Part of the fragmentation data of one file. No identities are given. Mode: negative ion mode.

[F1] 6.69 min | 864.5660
mass:255.232 ab:999
mass:78.958 ab:493
mass:152.995 ab:223
mass:256.238 ab:160
mass:436.339 ab:143
mass:327.232 ab:134
mass:301.011 ab:113
mass:74.024 ab:110
mass:283.262 ab:107
mass:281.246 ab:100
mass:279.232 ab:79
mass:116.927 ab:78
mass:241.012 ab:77
mass:96.968 ab:71
mass:437.339 ab:64
mass:283.237 ab:60
mass:168.043 ab:53
mass:282.252 ab:52
mass:303.232 ab:50
mass:224.070 ab:46
mass:349.325 ab:45
mass:284.268 ab:43
mass:339.205 ab:43
mass:567.619 ab:41
mass:348.884 ab:37
mass:707.006 ab:37
mass:799.270 ab:37
mass:83.997 ab:36
mass:256.264 ab:35
mass:109.065 ab:34
mass:150.963 ab:33
mass:254.163 ab:31

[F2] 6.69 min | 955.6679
mass:436.339 ab:999
mass:74.024 ab:829
mass:437.339 ab:205
mass:116.927 ab:78
mass:279.232 ab:68
mass:392.349 ab:57
mass:75.030 ab:28

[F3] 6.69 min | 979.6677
mass:436.339 ab:999
mass:74.024 ab:865
mass:437.339 ab:202
mass:392.349 ab:63
mass:303.232 ab:40
mass:75.030 ab:32
mass:78.958 ab:23
mass:279.232 ab:22

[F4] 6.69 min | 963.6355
mass:74.024 ab:999
mass:437.338 ab:801
mass:436.338 ab:785
mass:329.248 ab:752
mass:438.341 ab:194
mass:78.958 ab:183
mass:196.038 ab:141
mass:75.030 ab:121
mass:526.294 ab:100
mass:140.010 ab:81
mass:330.251 ab:80
mass:285.258 ab:65
mass:214.049 ab:64
mass:152.995 ab:62
mass:392.349 ab:42
mass:301.016 ab:31
mass:393.353 ab:30
mass:439.348 ab:29
mass:395.311 ab:26
mass:327.231 ab:25

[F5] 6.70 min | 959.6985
mass:436.338 ab:999
mass:74.024 ab:877
mass:437.339 ab:192
mass:78.958 ab:70
mass:392.349 ab:57
mass:152.994 ab:52
mass:283.262 ab:46
mass:75.030 ab:43
mass:303.231 ab:41
mass:255.232 ab:34
mass:435.333 ab:32
mass:116.927 ab:30
mass:438.343 ab:28

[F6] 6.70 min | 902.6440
mass:78.958 ab:999
mass:267.231 ab:782
mass:464.309 ab:570
mass:196.038 ab:538
mass:303.232 ab:517
mass:140.011 ab:402
mass:74.023 ab:308
mass:465.321 ab:291
mass:436.338 ab:285
mass:395.312 ab:280
mass:466.324 ab:209
mass:152.995 ab:171
mass:283.262 ab:163
mass:267.268 ab:161
mass:268.237 ab:155
mass:437.340 ab:139
mass:500.279 ab:98
mass:281.245 ab:96
mass:301.005 ab:62
mass:268.270 ab:60
mass:259.245 ab:57
mass:282.252 ab:55
mass:96.968 ab:55
mass:255.232 ab:53
mass:214.049 ab:48
mass:241.012 ab:43
mass:396.317 ab:40
mass:405.275 ab:39
mass:96.959 ab:39
mass:141.014 ab:33
mass:304.238 ab:32
mass:116.927 ab:32
mass:492.312 ab:32
mass:284.268 ab:30
mass:224.070 ab:28
mass:403.259 ab:28

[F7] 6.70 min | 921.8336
mass:485.283 ab:999
mass:395.311 ab:220
mass:78.958 ab:203
mass:152.995 ab:166
mass:116.927 ab:166
mass:396.318 ab:138
mass:437.339 ab:81
mass:74.024 ab:80
mass:436.339 ab:61
mass:255.232 ab:44
mass:301.011 ab:38
mass:397.318 ab:31
mass:241.012 ab:29
mass:283.262 ab:25
mass:96.959 ab:24
mass:96.968 ab:21
mass:511.500 ab:20

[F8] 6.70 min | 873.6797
mass:436.339 ab:999
mass:74.024 ab:598
mass:437.339 ab:191
mass:392.350 ab:38

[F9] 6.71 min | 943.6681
mass:436.339 ab:999
mass:74.024 ab:843
mass:437.339 ab:199
mass:267.231 ab:66
mass:392.351 ab:59
mass:78.958 ab:52
mass:75.030 ab:31
mass:152.995 ab:24
mass:435.334 ab:20

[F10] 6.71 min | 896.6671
mass:74.023 ab:999
mass:436.339 ab:643
mass:78.958 ab:511
mass:437.337 ab:482
mass:152.994 ab:284
mass:301.022 ab:141
mass:96.959 ab:120
mass:283.267 ab:94
mass:494.300 ab:89
mass:303.232 ab:78
mass:241.012 ab:78
mass:96.968 ab:76
mass:116.927 ab:73
mass:255.232 ab:67
mass:75.030 ab:66
mass:392.349 ab:64
mass:896.673 ab:56
mass:114.933 ab:51
mass:83.049 ab:45
mass:438.342 ab:42
mass:321.135 ab:37
mass:140.011 ab:34
mass:79.956 ab:31
mass:80.964 ab:31

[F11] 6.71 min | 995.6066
mass:303.232 ab:999
mass:255.233 ab:543
mass:78.958 ab:478
mass:196.036 ab:287
mass:279.232 ab:270
mass:152.995 ab:189
mass:500.277 ab:157
mass:140.011 ab:121
mass:304.232 ab:103
mass:259.240 ab:86
mass:214.046 ab:84
mass:283.262 ab:65
mass:256.238 ab:58
mass:301.033 ab:58
mass:96.968 ab:53
mass:74.024 ab:53
mass:116.927 ab:45
mass:300.999 ab:43
mass:436.339 ab:34
mass:174.847 ab:31
mass:410.698 ab:30
mass:305.243 ab:28
mass:146.909 ab:27
mass:245.091 ab:27
mass:134.171 ab:25

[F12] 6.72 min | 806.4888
mass:255.232 ab:999
mass:78.958 ab:667
mass:152.995 ab:621
mass:283.263 ab:458
mass:256.234 ab:69
mass:279.233 ab:65
mass:96.968 ab:63
mass:436.337 ab:58
mass:253.217 ab:53
mass:281.246 ab:51
mass:269.211 ab:51
mass:59.013 ab:49
mass:284.268 ab:48
mass:391.226 ab:45
mass:74.024 ab:43
mass:301.033 ab:37
mass:140.011 ab:34
mass:327.232 ab:33
mass:83.049 ab:29
mass:241.012 ab:27
mass:409.236 ab:25
mass:224.070 ab:25
mass:168.043 ab:22
mass:369.207 ab:20

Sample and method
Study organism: Rattus norvegicus
Instrument: Thermo Q Exactive HF-X Orbitrap
Method: negative ion mode, reversed phase HSS T3
Sample: chromatography: Reversed phase; ACQUITY UPLC HSS T3 (100 x 2.1mm,1.8um); material: Rat H9C2 cell line
Study: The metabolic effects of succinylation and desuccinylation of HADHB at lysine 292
